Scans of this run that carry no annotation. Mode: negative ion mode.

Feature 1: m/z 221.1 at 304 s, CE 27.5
strong (>30%): 177.1
medium (5-30%): 123.0 203.1

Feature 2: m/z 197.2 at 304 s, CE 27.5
strong (>30%): 197.1
medium (5-30%): 165.0 179.0
weak (<5%): 83.1 135.0 153.0 154.1 180.1

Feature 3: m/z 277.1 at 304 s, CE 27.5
strong (>30%): 205.1 233.1

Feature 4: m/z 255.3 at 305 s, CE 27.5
strong (>30%): 141.1
medium (5-30%): 113.0 142.2 211.1 237.1
weak (<5%): 97.0 157.2 238.2 255.2

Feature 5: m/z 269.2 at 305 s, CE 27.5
strong (>30%): 141.0 225.2 251.2
medium (5-30%): 127.1 139.0 155.2 157.1 223.1 226.2 250.3 252.2 269.1
weak (<5%): 111.0 140.0 143.1 154.5 190.3 197.2 221.4 224.0

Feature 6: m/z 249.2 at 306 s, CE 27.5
strong (>30%): 205.1
medium (5-30%): 206.1

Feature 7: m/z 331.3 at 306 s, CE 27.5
strong (>30%): 313.3
medium (5-30%): 314.3
weak (<5%): 331.3

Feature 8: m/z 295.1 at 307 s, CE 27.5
strong (>30%): 185.0 277.2
medium (5-30%): 183.2 278.2
weak (<5%): 189.0 209.1 237.2 251.2

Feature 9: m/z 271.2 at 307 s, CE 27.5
strong (>30%): 225.2 253.2
medium (5-30%): 141.0 226.2 252.3 254.3
weak (<5%): 113.1 127.1 139.2 172.2 269.3

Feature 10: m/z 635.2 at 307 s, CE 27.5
strong (>30%): 407.2
medium (5-30%): 307.1 408.3 463.4 481.3 543.2
weak (<5%): 227.0 253.2 381.0 482.3

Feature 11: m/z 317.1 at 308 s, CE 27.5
strong (>30%): 273.1
weak (<5%): 229.2 253.2 299.2

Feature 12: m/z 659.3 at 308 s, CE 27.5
strong (>30%): 431.2 482.3
medium (5-30%): 245.0 307.0 329.1 329.9 432.2 481.4 483.4 487.2 505.3 565.1 566.2 567.2
weak (<5%): 227.1 245.9 254.2 277.2 381.2 403.1 506.3 568.2

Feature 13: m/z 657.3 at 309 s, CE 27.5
strong (>30%): 245.1 329.0 481.3 565.2
medium (5-30%): 253.2 403.0 482.2 566.2
weak (<5%): 330.1 381.1 421.2

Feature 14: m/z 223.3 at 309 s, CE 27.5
strong (>30%): 205.1 223.2
medium (5-30%): 178.2 179.2
weak (<5%): 83.1 187.2 203.1 206.2

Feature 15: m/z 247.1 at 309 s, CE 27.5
strong (>30%): 203.2
medium (5-30%): 149.0
weak (<5%): 229.2

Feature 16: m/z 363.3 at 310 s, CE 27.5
strong (>30%): 318.4 319.4 344.2 345.3
medium (5-30%): 247.2 275.5 283.3 284.9 291.4 294.7 301.1 302.3 305.0 306.8 317.1 331.1 332.2 346.5 349.2 354.1
weak (<5%): 165.4 288.3

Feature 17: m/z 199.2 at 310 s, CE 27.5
strong (>30%): 199.2
weak (<5%): 181.0

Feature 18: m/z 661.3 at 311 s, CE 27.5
strong (>30%): 433.2
medium (5-30%): 245.0 307.1 434.3 489.3 507.3 508.3 569.3
weak (<5%): 279.3 490.3 570.4

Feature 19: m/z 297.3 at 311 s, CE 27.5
strong (>30%): 185.0 279.2
medium (5-30%): 169.0 186.0 280.2
weak (<5%): 197.0

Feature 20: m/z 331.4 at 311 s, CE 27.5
strong (>30%): 313.3
medium (5-30%): 314.3
weak (<5%): 279.2 331.3

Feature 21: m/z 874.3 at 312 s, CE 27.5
strong (>30%): 726.7
medium (5-30%): 725.9 752.8 753.6
weak (<5%): 727.6 754.6 796.7 797.6 811.7 812.5

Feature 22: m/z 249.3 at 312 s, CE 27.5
strong (>30%): 205.1
medium (5-30%): 151.1 231.2
weak (<5%): 206.0 229.2

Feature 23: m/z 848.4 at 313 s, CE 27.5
strong (>30%): 699.6 700.6 701.5 727.6 786.5
medium (5-30%): 698.5 725.6 726.8 728.6 771.3 785.8 797.8 798.6
weak (<5%): 662.7 684.6 686.3 713.5 772.4 784.6 796.6 808.6 828.5

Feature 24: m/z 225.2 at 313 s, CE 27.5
strong (>30%): 225.1
medium (5-30%): 207.1
weak (<5%): 83.0 152.1 183.1 208.3

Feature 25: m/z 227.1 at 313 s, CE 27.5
strong (>30%): 208.2 227.2
medium (5-30%): 183.3 209.2

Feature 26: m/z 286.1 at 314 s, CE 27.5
strong (>30%): 158.1

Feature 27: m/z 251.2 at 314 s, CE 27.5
strong (>30%): 206.1
medium (5-30%): 152.1 205.3 207.2 232.1 248.2
weak (<5%): 151.1

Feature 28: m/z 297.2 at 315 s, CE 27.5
strong (>30%): 182.9 184.0 253.2 297.2
medium (5-30%): 139.0 143.0 155.1 185.1 233.2 254.3 279.2
weak (<5%): 125.0 141.2 169.1 170.0 197.0 198.1 199.2 225.2 234.2 251.2 278.1

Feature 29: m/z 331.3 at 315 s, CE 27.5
strong (>30%): 313.3
medium (5-30%): 314.3
weak (<5%): 331.2

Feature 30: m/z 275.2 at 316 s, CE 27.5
strong (>30%): 231.1
medium (5-30%): 177.1 257.2

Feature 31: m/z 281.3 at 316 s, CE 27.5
strong (>30%): 263.3 281.3
medium (5-30%): 97.0 141.2 206.7 208.2 237.2 252.1 264.2
weak (<5%): 107.1 112.4 149.1 150.5 181.4 190.3 191.1 195.3 209.3 220.2 223.1 235.9 245.5

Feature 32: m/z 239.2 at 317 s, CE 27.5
strong (>30%): 239.2
medium (5-30%): 221.2
weak (<5%): 83.0 195.0 222.2 223.0

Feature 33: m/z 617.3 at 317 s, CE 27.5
strong (>30%): 241.0 301.2 315.0 437.2
medium (5-30%): 222.9 257.2 302.3 316.2 333.1 438.3
weak (<5%): 258.3 455.3

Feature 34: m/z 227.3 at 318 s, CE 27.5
strong (>30%): 227.2
weak (<5%): 153.1 209.3 212.1

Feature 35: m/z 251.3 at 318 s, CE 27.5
strong (>30%): 233.2
medium (5-30%): 231.2 232.5 234.2 251.3
weak (<5%): 207.3 215.1

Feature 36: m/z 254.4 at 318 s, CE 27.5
strong (>30%): 197.1 234.7 238.1 254.4
medium (5-30%): 191.5 211.1 222.7 233.9 235.6
weak (<5%): 142.8 190.4 209.4 213.0 239.0

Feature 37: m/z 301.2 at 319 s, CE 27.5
strong (>30%): 257.2
weak (<5%): 203.2 283.3

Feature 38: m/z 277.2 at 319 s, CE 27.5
strong (>30%): 233.2
medium (5-30%): 234.3 259.1 260.3
weak (<5%): 179.1 257.5 275.3

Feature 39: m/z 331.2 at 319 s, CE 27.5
strong (>30%): 313.3
medium (5-30%): 314.4
weak (<5%): 331.3

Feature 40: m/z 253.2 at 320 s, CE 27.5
strong (>30%): 253.2
medium (5-30%): 235.2
weak (<5%): 83.2 141.1 236.3

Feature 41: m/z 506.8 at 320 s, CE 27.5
strong (>30%): 279.2 489.3
medium (5-30%): 281.4 351.3 352.2 365.4 389.3 417.5 451.1 463.5 477.5 488.2
weak (<5%): 153.0 275.7 401.3 415.5 443.8 444.5 450.1 475.6 476.4 506.5

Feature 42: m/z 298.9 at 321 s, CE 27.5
strong (>30%): 253.1 281.3
medium (5-30%): 184.1 185.0 255.3 263.1 269.3 280.0 283.3
weak (<5%): 157.1 169.0 192.2 197.1 205.1 239.2 249.2 253.8 278.6 279.3 282.2

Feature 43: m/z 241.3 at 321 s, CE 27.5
strong (>30%): 241.2
medium (5-30%): 223.3
weak (<5%): 224.3

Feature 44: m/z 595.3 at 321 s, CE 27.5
strong (>30%): 241.0 279.3 315.0 415.2
medium (5-30%): 280.3 416.2
weak (<5%): 223.0 242.1 316.1

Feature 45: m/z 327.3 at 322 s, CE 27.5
strong (>30%): 283.3
medium (5-30%): 191.1
weak (<5%): 229.2

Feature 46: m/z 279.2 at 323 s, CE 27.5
strong (>30%): 261.2
medium (5-30%): 262.2
weak (<5%): 243.2 259.3 279.4

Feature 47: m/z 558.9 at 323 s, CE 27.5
strong (>30%): 427.3
medium (5-30%): 428.5

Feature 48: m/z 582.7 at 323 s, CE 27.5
strong (>30%): 279.3
medium (5-30%): 280.2

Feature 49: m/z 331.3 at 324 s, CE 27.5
strong (>30%): 313.4
medium (5-30%): 314.4
weak (<5%): 286.3 331.2

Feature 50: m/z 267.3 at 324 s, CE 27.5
strong (>30%): 249.1 267.3
medium (5-30%): 250.2
weak (<5%): 110.9 149.1 168.3 221.2 247.5

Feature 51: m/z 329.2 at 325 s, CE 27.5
strong (>30%): 285.2
medium (5-30%): 231.2
weak (<5%): 251.3 286.3 311.2

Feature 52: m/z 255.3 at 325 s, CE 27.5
strong (>30%): 255.2
medium (5-30%): 237.1
weak (<5%): 211.1 238.2

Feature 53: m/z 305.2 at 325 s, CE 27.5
strong (>30%): 261.3 287.1
medium (5-30%): 207.2 285.3
weak (<5%): 247.2 288.3 303.2

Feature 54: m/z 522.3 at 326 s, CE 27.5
strong (>30%): 435.2
medium (5-30%): 436.2
weak (<5%): 417.3

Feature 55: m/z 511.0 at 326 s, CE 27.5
strong (>30%): 227.3 255.4 281.3 282.3 283.3 284.4 420.3 423.2 443.4 453.5 456.6 492.7 493.4 496.4
medium (5-30%): 228.2 390.5 398.3 417.3 424.3 438.5 447.4 478.7

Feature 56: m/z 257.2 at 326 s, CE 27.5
strong (>30%): 238.3 239.4 257.3

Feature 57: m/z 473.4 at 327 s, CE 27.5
strong (>30%): 205.1 457.3 458.4 473.3
medium (5-30%): 206.2 267.2 443.3 459.3
weak (<5%): 268.1 401.3 416.3 444.4

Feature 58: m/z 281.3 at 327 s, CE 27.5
strong (>30%): 263.2 281.2
medium (5-30%): 82.7 111.0 126.8 261.2 264.2
weak (<5%): 183.1

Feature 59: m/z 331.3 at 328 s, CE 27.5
strong (>30%): 313.3
medium (5-30%): 314.3 331.3

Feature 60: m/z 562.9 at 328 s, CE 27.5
strong (>30%): 325.3 427.4 428.3 429.4 430.3 431.7 562.7
medium (5-30%): 282.0 297.2 307.2 310.3 407.0 415.3 479.8 505.7 506.4 517.6 518.4 519.6 545.5 546.5 548.3

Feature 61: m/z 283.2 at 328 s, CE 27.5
strong (>30%): 263.7 264.3
medium (5-30%): 246.3 265.2 283.1
weak (<5%): 262.4

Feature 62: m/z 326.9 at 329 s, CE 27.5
strong (>30%): 309.2
medium (5-30%): 183.0 183.9 281.3 283.4 295.1 310.3 312.3
weak (<5%): 147.1 185.0 191.0 198.1 200.5 226.2 265.1 268.2 269.3 282.5 291.3 299.3 311.3 325.2

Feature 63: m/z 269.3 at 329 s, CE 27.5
strong (>30%): 251.4 269.3
medium (5-30%): 225.2
weak (<5%): 223.4 252.2

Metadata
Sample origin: Rattus norvegicus
Acquired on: Thermo Q Exactive Orbitrap
Sample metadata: method: negative mode, reversed phase C18-PFP; material: brain tissue; chromatography: Reversed phase; ACE Excel 2 C18-PFP (100 x 2.1mm, 2um)
Data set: Cocaine administration and withdrawal
